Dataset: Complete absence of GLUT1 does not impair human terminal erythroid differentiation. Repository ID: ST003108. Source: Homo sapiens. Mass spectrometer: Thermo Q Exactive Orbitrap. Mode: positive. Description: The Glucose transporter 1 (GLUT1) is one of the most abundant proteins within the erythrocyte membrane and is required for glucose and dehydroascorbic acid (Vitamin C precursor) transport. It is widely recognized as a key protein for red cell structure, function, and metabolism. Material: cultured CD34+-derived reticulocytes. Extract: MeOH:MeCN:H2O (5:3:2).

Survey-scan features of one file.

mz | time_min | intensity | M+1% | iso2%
938.7711 | 0.59 | 1.9e5 | - | -
298.1867 | 0.59 | 1.9e5 | - | -
169.0946 | 0.59 | 1.9e5 | - | -
313.0353 | 0.59 | 8.1e4 | - | -
155.0789 | 0.59 | 6.7e4 | - | -
173.0784 | 0.59 | 3.3e4 | - | -
108.9490 | 0.59 | 2.8e5 | - | -
623.0059 | 0.59 | 2.4e5 | - | -
176.9359 | 0.59 | 1.9e5 | - | -
690.9932 | 0.59 | 1.5e5 | - | -
178.0585 | 0.59 | 1.3e5 | - | -
464.8590 | 0.59 | 1.3e5 | - | -
205.1544 | 0.59 | 1.1e5 | - | -
396.8710 | 0.59 | 1.1e5 | - | -
555.0190 | 0.60 | 2.8e5 | - | -
750.7894 | 0.60 | 2.5e5 | - | -
200.0404 | 0.60 | 2.1e5 | - | -
503.0053 | 0.60 | 2.0e5 | - | -
413.2656 | 0.60 | 1.3e5 | - | -
188.1755 | 0.61 | 2.3e5 | - | -
140.0681 | 0.61 | 2.2e5 | - | -
150.9322 | 0.61 | 1.7e5 | - | -
398.7404 | 0.61 | 2.8e5 | - | -
116.8911 | 0.61 | 2.7e5 | - | -
206.0551 | 0.61 | 2.7e5 | - | -
149.9927 | 0.61 | 2.1e5 | - | -
229.1544 | 0.61 | 1.6e5 | - | -
165.9876 | 0.61 | 1.3e5 | - | -
156.0420 | 0.61 | 8.9e4 | - | -
135.0028 | 0.62 | 2.8e5 | - | -
170.8542 | 0.62 | 2.8e5 | - | -
155.0426 | 0.62 | 2.7e5 | - | -
394.9756 | 0.62 | 2.6e5 | - | -
588.8363 | 0.62 | 2.5e5 | - | -
572.8625 | 0.62 | 2.5e5 | - | -
476.9133 | 0.62 | 2.4e5 | - | -
228.8128 | 0.62 | 2.4e5 | - | -
402.9800 | 0.62 | 2.3e5 | - | -
172.8514 | 0.62 | 2.3e5 | - | -
372.9759 | 0.62 | 2.2e5 | - | -
659.0664 | 0.62 | 2.2e5 | - | -
432.9315 | 0.62 | 2.1e5 | - | -
648.7911 | 0.62 | 2.1e5 | - | -
430.9344 | 0.62 | 2.0e5 | - | -
306.9570 | 0.62 | 2.0e5 | - | -
276.7887 | 0.62 | 2.0e5 | - | -
490.8901 | 0.62 | 1.9e5 | - | -
338.8053 | 0.62 | 1.9e5 | - | -
634.8140 | 0.62 | 1.7e5 | - | -
354.7792 | 0.62 | 1.7e5 | - | -
120.9664 | 0.62 | 1.7e5 | - | -
156.0266 | 0.62 | 1.6e5 | - | -
632.8167 | 0.62 | 1.6e5 | - | -
661.0628 | 0.62 | 1.6e5 | - | -
308.9542 | 0.62 | 1.6e5 | - | -
488.8928 | 0.62 | 1.6e5 | - | -
494.9185 | 0.62 | 1.5e5 | - | -
603.1050 | 0.62 | 1.5e5 | - | -
340.8023 | 0.62 | 1.5e5 | - | -
240.8595 | 0.62 | 1.5e5 | - | -
100.9174 | 0.62 | 1.5e5 | - | -
650.7880 | 0.62 | 1.5e5 | - | -
182.9019 | 0.62 | 1.4e5 | - | -
250.9956 | 0.62 | 1.3e5 | - | -
548.8480 | 0.62 | 1.3e5 | - | -
322.9310 | 0.62 | 1.2e5 | - | -
511.0955 | 0.62 | 1.2e5 | - | -
264.9724 | 0.62 | 1.2e5 | - | -
608.8034 | 0.62 | 1.2e5 | - | -
374.9729 | 0.62 | 1.2e5 | - | -
192.9985 | 0.62 | 1.1e5 | - | -
617.0816 | 0.62 | 1.1e5 | - | -
750.7313 | 0.62 | 9.8e4 | - | -
273.9228 | 0.62 | 8.8e4 | - | -
215.9644 | 0.62 | 8.6e4 | - | -
286.7712 | 0.63 | 2.8e5 | - | -
404.6854 | 0.63 | 2.8e5 | - | -
394.8991 | 0.63 | 2.7e5 | - | -
406.6825 | 0.63 | 2.5e5 | - | -
537.1414 | 0.63 | 2.5e5 | - | -
460.9865 | 0.63 | 2.5e5 | - | -
380.9218 | 0.63 | 2.3e5 | - | -
271.9645 | 0.63 | 2.3e5 | - | -
346.7266 | 0.63 | 2.3e5 | - | -
392.9785 | 0.63 | 2.2e5 | - | -
88.0400 | 0.63 | 2.2e5 | - | -
419.0020 | 0.63 | 2.2e5 | - | -
180.0033 | 0.63 | 2.1e5 | - | -
434.9632 | 0.63 | 2.1e5 | - | -
142.9005 | 0.63 | 2.1e5 | - | -
450.6642 | 0.63 | 2.1e5 | - | -
142.0474 | 0.63 | 2.1e5 | - | -
436.9602 | 0.63 | 2.1e5 | - | -
263.0735 | 0.63 | 2.0e5 | - | -
110.0717 | 0.63 | 2.0e5 | - | -
451.1203 | 0.63 | 2.0e5 | - | -
287.2437 | 0.63 | 2.0e5 | - | -
199.9906 | 0.63 | 1.9e5 | - | -
230.8098 | 0.63 | 1.9e5 | - | -
464.6412 | 0.63 | 1.8e5 | - | -
207.9983 | 0.63 | 1.8e5 | - | -
298.8177 | 0.63 | 1.7e5 | - | -
74.0972 | 0.63 | 1.7e5 | - | -
133.0609 | 0.63 | 1.7e5 | - | -
101.0714 | 0.63 | 1.7e5 | - | -
414.7346 | 0.63 | 1.5e5 | - | -
552.8005 | 0.63 | 1.5e5 | - | -
229.9798 | 0.63 | 1.5e5 | - | -
398.7612 | 0.63 | 1.4e5 | - | -
356.7763 | 0.63 | 1.4e5 | - | -
518.9453 | 0.63 | 1.4e5 | - | -
566.5809 | 0.63 | 1.3e5 | - | -
287.9383 | 0.63 | 1.3e5 | - | -
105.1137 | 0.63 | 1.3e5 | - | -
580.5577 | 0.63 | 1.3e5 | - | -
429.1386 | 0.63 | 1.3e5 | - | -
466.6379 | 0.63 | 1.3e5 | - | -
342.2053 | 0.63 | 1.2e5 | - | -
520.9418 | 0.63 | 8.6e4 | - | -
278.9820 | 0.63 | 8.4e4 | - | -
312.7948 | 0.63 | 7.7e4 | - | -
258.8651 | 0.63 | 2.8e5 | - | -
441.0740 | 0.63 | 2.8e5 | - | -
334.9434 | 0.63 | 2.6e5 | - | -
282.8438 | 0.63 | 2.5e5 | - | -
336.9403 | 0.63 | 2.2e5 | - | -
392.9017 | 0.63 | 2.1e5 | - | -
436.8834 | 0.63 | 1.9e5 | - | -
490.6507 | 0.63 | 1.7e5 | - | -
322.9635 | 0.63 | 1.6e5 | - | -
428.6987 | 0.63 | 1.5e5 | - | -
216.8806 | 0.63 | 1.4e5 | - | -
512.8134 | 0.63 | 1.4e5 | - | -
412.7379 | 0.63 | 1.4e5 | - | -
216.0143 | 0.63 | 1.3e5 | - | -
408.6795 | 0.63 | 1.2e5 | - | -
348.7241 | 0.63 | 1.2e5 | - | -
396.7639 | 0.63 | 1.1e5 | - | -
434.6904 | 0.63 | 1.1e5 | - | -
501.0294 | 0.63 | 1.0e5 | - | -
489.1137 | 0.63 | 1.0e5 | - | -
396.8962 | 0.63 | 1.0e5 | - | -
550.8034 | 0.63 | 5.8e4 | - | -
335.0944 | 0.64 | 2.8e5 | - | -
274.8388 | 0.64 | 1.7e5 | - | -
381.0464 | 0.64 | 1.5e5 | - | -
351.0680 | 0.64 | 1.5e5 | - | -
686.0975 | 0.64 | 1.4e5 | - | -
369.2488 | 0.64 | 1.2e5 | - | -
316.8236 | 0.64 | 1.2e5 | - | -
100.0398 | 0.64 | 1.1e5 | - | -
443.0712 | 0.64 | 8.1e4 | - | -
334.7943 | 0.64 | 6.9e4 | - | -
332.7975 | 0.64 | 6.2e4 | - | -
664.1153 | 0.64 | 2.1e5 | - | -
392.1567 | 0.64 | 1.5e5 | - | -
127.0503 | 0.64 | 9.1e4 | - | -
152.0220 | 0.64 | 7.4e4 | - | -
332.5614 | 0.65 | 2.6e5 | 24 | -
138.0526 | 0.65 | 1.2e5 | - | -
260.0528 | 0.65 | 1.1e5 | - | -
138.0549 | 0.65 | 8.1e4 | - | -
186.0759 | 0.65 | 7.4e4 | - | -
193.9823 | 0.65 | 5.2e4 | - | -
80.0502 | 0.65 | 1.4e5 | - | -
276.8361 | 0.65 | 1.2e5 | - | -
202.9037 | 0.65 | 1.2e5 | - | -
109.0288 | 0.65 | 9.2e4 | - | -
396.9434 | 0.65 | 5.9e4 | - | -
325.1126 | 0.65 | 4.7e4 | - | -
127.0391 | 0.66 | 1.9e5 | - | -
231.0975 | 0.66 | 1.7e5 | - | -
83.0862 | 0.66 | 1.1e5 | - | -
88.0222 | 0.66 | 1.1e5 | - | -
137.0458 | 0.66 | 9.0e4 | - | -
101.0602 | 0.66 | 6.4e4 | - | -
225.0159 | 0.66 | 6.3e4 | - | -
88.0845 | 0.66 | 4.1e4 | - | -
568.1711 | 0.66 | 2.8e5 | - | -
183.0763 | 0.66 | 2.7e5 | - | -
314.0842 | 0.66 | 2.7e5 | - | -
238.0586 | 0.66 | 2.5e5 | - | -
447.9693 | 0.66 | 2.2e5 | - | -
233.0587 | 0.66 | 2.2e5 | - | -
194.1175 | 0.66 | 2.2e5 | - | -
590.1531 | 0.66 | 2.2e5 | - | -
493.9952 | 0.66 | 2.1e5 | - | -
274.0916 | 0.66 | 2.0e5 | - | -
396.1430 | 0.66 | 1.8e5 | - | -
470.1435 | 0.66 | 1.8e5 | - | -
215.1389 | 0.66 | 1.7e5 | - | -
659.1385 | 0.66 | 1.6e5 | - | -
472.0133 | 0.66 | 1.6e5 | - | -
85.0656 | 0.66 | 1.5e5 | - | -
424.1011 | 0.66 | 1.5e5 | - | -
213.1230 | 0.66 | 1.4e5 | - | -
162.0760 | 0.66 | 1.4e5 | - | -
174.1489 | 0.66 | 1.3e5 | - | -
162.0218 | 0.66 | 1.3e5 | - | -
191.0480 | 0.66 | 1.2e5 | - | -
